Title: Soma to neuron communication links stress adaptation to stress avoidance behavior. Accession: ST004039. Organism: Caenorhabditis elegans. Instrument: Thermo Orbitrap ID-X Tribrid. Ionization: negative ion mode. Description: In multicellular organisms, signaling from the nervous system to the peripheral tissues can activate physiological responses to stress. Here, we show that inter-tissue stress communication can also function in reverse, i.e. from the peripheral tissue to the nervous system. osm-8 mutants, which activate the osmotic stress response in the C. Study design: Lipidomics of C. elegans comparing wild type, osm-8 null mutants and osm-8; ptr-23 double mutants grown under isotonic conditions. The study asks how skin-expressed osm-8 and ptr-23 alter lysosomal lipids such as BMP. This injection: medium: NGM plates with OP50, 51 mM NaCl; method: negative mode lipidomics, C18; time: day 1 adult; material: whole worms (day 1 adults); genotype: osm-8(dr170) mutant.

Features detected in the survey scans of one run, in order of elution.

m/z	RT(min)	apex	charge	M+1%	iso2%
465.2340	6.26	1.3e5	-	-	-
461.2751	6.26	1.2e5	-	-	-
379.2519	6.26	1.2e5	-	-	-
449.2389	6.26	1.1e5	-	-	-
311.1498	6.26	1.0e5	-	-	-
436.1821	6.26	1.0e5	-	-	-
487.2909	6.26	9.9e4	-	-	-
368.2416	6.26	9.7e4	-	-	-
625.5771	6.26	9.1e4	-	-	-
399.2749	6.26	8.8e4	-	-	-
454.1930	6.26	8.5e4	-	-	-
413.2543	6.26	8.4e4	-	-	-
434.2112	6.26	7.7e4	-	-	-
297.0969	6.26	7.7e4	-	-	-
334.1589	6.26	7.6e4	-	-	-
452.1769	6.26	7.6e4	-	-	-
355.2488	6.26	7.4e4	-	-	-
388.2054	6.26	7.4e4	-	-	-
333.1188	6.26	6.9e4	-	-	-
253.1807	6.26	6.7e4	-	-	-
555.3899	6.26	6.2e4	-	-	-
499.2907	6.26	6.1e4	-	-	-
483.3324	6.26	5.9e4	-	-	-
415.1605	6.26	5.9e4	-	-	-
274.1012	6.26	5.9e4	-	-	-
258.0230	6.26	5.6e4	-	-	-
535.4728	6.26	5.6e4	-	-	-
323.1499	6.26	5.6e4	-	-	-
499.2544	6.26	5.6e4	-	-	-
258.1427	6.26	5.5e4	-	-	-
450.1975	6.26	5.3e4	-	-	-
468.2081	6.26	5.2e4	-	-	-
471.2959	6.26	5.2e4	-	-	-
485.2752	6.26	5.1e4	-	-	-
283.2480	6.29	2.1e5	-	-	-
459.2239	6.29	1.6e5	-	-	-
441.2529	6.29	1.4e5	-	-	-
285.0980	6.29	1.4e5	-	-	-
460.2241	6.29	1.3e5	-	-	-
381.2406	6.29	1.1e5	-	-	-
347.1345	6.29	1.0e5	-	-	-
441.3219	6.29	1.0e5	-	-	-
451.2182	6.29	8.9e4	-	-	-
498.2191	6.29	8.1e4	-	-	-
385.1500	6.29	7.7e4	-	-	-
507.2808	6.29	7.0e4	-	-	-
391.2334	6.29	6.8e4	-	-	-
466.4345	6.29	6.8e4	-	-	-
494.2238	6.29	6.5e4	-	-	-
397.2588	6.29	6.4e4	-	-	-
458.1876	6.29	6.3e4	-	-	-
395.3163	6.29	6.3e4	-	-	-
529.3014	6.29	6.1e4	-	-	-
295.1186	6.29	6.0e4	-	-	-
464.1770	6.29	5.5e4	-	-	-
254.2204	6.29	5.5e4	-	-	-
466.1927	6.29	5.4e4	-	-	-
396.1511	6.29	5.1e4	-	-	-
496.2394	6.29	5.1e4	-	-	-
388.1690	6.29	5.0e4	-	-	-
910.5806	6.31	1.9e5	1	52	-
510.2190	6.31	7.2e4	-	-	-
437.2026	6.31	5.2e4	-	-	-
539.2708	6.31	3.9e4	-	-	-
765.4702	6.34	1.9e5	1	40	-
846.5275	6.37	1.5e5	1	46	-
411.3477	6.37	1.2e5	-	-	-
387.0259	6.37	4.7e4	-	-	-
411.3588	6.39	7.0e4	-	-	-
299.0061	6.39	4.7e4	-	-	-
451.2546	6.42	3.6e4	-	-	-
796.5125	6.44	8.1e4	1	49	-
369.3371	6.44	5.6e4	-	-	-
756.4602	6.47	1.0e5	-	-	-
536.3719	6.49	2.4e5	1	30	-
916.5308	6.49	5.2e4	-	-	-
435.1871	6.49	3.7e4	-	-	-
385.2955	6.52	4.5e4	-	-	-
411.3839	6.54	1.6e5	-	-	-
1048.5491	6.54	7.3e4	1	68	-
439.3789	6.54	4.9e4	-	-	-
257.2121	6.54	4.8e4	-	-	-
478.2374	6.54	4.6e4	-	-	-
427.3424	6.54	3.9e4	-	-	-
605.2808	6.54	3.7e4	-	-	-
419.2646	6.57	9.1e4	-	-	-
872.5426	6.57	8.7e4	-	-	-
860.4992	6.57	6.7e4	-	-	-
397.2955	6.57	4.7e4	-	-	-
397.2591	6.57	4.5e4	-	-	-
565.2864	6.57	4.5e4	-	-	-
281.1029	6.57	4.3e4	-	-	-
469.3531	6.57	4.3e4	-	-	-
296.2674	6.57	4.2e4	-	-	-
459.2959	6.57	4.2e4	-	-	-
461.3118	6.57	3.7e4	-	-	-
332.1795	6.57	3.6e4	-	-	-
325.3110	6.59	1.4e5	-	-	-
887.5184	6.59	1.2e5	1	65	-
896.5648	6.59	8.3e4	1	57	-
403.1605	6.59	6.9e4	-	-	-
453.3582	6.59	5.8e4	-	-	-
559.3122	6.59	5.5e4	-	-	-
288.1168	6.59	5.0e4	-	-	-
455.2647	6.59	5.0e4	-	-	-
603.3021	6.59	4.6e4	-	-	-
455.3375	6.59	4.4e4	-	-	-
559.3484	6.59	4.3e4	-	-	-
411.2382	6.59	4.3e4	-	-	-
471.3324	6.59	4.0e4	-	-	-
401.2904	6.59	4.0e4	-	-	-
459.1867	6.59	3.9e4	-	-	-
617.3173	6.59	3.9e4	-	-	-
483.3686	6.59	3.9e4	-	-	-
543.2807	6.59	3.9e4	-	-	-
425.2904	6.59	3.8e4	-	-	-
399.3112	6.59	3.8e4	-	-	-
367.1758	6.59	3.7e4	-	-	-
267.1600	6.59	3.6e4	-	-	-
309.2797	6.62	1.5e5	-	-	-
870.5273	6.62	1.4e5	1	49	-
311.2954	6.62	1.0e5	-	-	-
367.2486	6.62	7.8e4	-	-	-
411.3112	6.62	7.6e4	-	-	-
340.2934	6.62	6.4e4	-	-	-
353.1965	6.62	5.4e4	-	-	-
376.2054	6.62	4.6e4	-	-	-
402.2211	6.62	4.3e4	-	-	-
485.3116	6.62	4.3e4	-	-	-
284.1219	6.62	4.3e4	-	-	-
499.3272	6.62	4.3e4	-	-	-
392.2004	6.62	4.1e4	-	-	-
416.2367	6.62	4.0e4	-	-	-
607.3333	6.62	4.0e4	-	-	-
281.2122	6.62	4.0e4	-	-	-
476.2579	6.62	4.0e4	-	-	-
405.2490	6.62	3.9e4	-	-	-
416.0217	6.62	3.9e4	-	-	-
437.2025	6.62	3.7e4	-	-	-
561.2548	6.62	3.6e4	-	-	-
774.5277	6.64	5.8e4	-	-	-
409.3318	6.64	4.1e4	-	-	-
547.2390	6.64	4.0e4	-	-	-
415.3060	6.64	4.0e4	-	-	-
260.1583	6.64	3.9e4	-	-	-
339.2173	6.67	4.2e4	-	-	-
620.4139	6.70	2.4e5	1	27	-
753.4702	6.70	2.3e5	1	45	-
327.1081	6.70	4.4e4	-	-	-
383.3163	6.72	1.0e5	-	-	-
389.1449	6.72	5.6e4	-	-	-
537.2552	6.72	4.0e4	-	-	-
741.4714	6.72	3.7e4	-	-	-
441.3581	6.75	4.9e4	-	-	-
257.2121	6.75	4.0e4	-	-	-
844.5703	6.77	6.0e4	-	-	-
880.5699	6.77	4.9e4	-	-	-
878.5539	6.77	3.7e4	-	-	-
646.3469	6.80	8.3e4	-	-	-
784.5123	6.80	6.5e4	-	-	-
317.9766	6.80	4.1e4	-	-	-
436.1820	6.82	3.9e4	-	-	-
443.3010	6.85	3.8e4	-	-	-
888.5958	6.87	8.2e4	-	-	-
755.4647	6.87	7.3e4	-	-	-
445.3530	6.87	6.8e4	-	-	-
313.0783	6.87	6.5e4	-	-	-
820.1861	6.87	5.1e4	-	-	-
794.4966	6.87	4.7e4	-	-	-
563.2350	6.95	2.1e5	1	28	-
305.0229	6.95	7.4e4	-	-	-
577.3227	6.95	3.9e4	-	-	-
441.3582	6.97	2.3e5	1	28	-
776.5438	6.97	5.9e4	-	-	-
760.5488	6.97	5.9e4	-	-	-
455.3373	7.00	4.8e4	-	-	-
645.2951	7.03	5.9e4	-	-	-
775.4536	7.03	5.6e4	-	-	-
467.3738	7.03	5.3e4	-	-	-
583.1889	7.05	1.7e5	1	34	19
339.3265	7.05	1.0e5	-	-	-
1024.5493	7.05	9.0e4	1	55	-
846.5275	7.05	5.3e4	-	-	-
551.2707	7.05	5.0e4	-	-	-
471.3323	7.05	4.2e4	-	-	-
253.1807	7.05	4.1e4	-	-	-
297.0971	7.05	4.0e4	-	-	-
411.3112	7.05	3.9e4	-	-	-
478.2372	7.05	3.7e4	-	-	-
579.3018	7.05	3.6e4	-	-	-
760.5123	7.08	1.4e5	1	41	-
796.5124	7.08	9.6e4	-	-	-
863.5187	7.08	9.4e4	1	56	-
573.2912	7.08	4.7e4	-	-	-
729.4704	7.08	3.8e4	-	-	-
459.2960	7.08	3.7e4	-	-	-
557.2964	7.10	4.3e4	-	-	-
513.2337	7.10	4.0e4	-	-	-
543.2441	7.10	3.6e4	-	-	-
477.1972	7.13	4.0e4	-	-	-
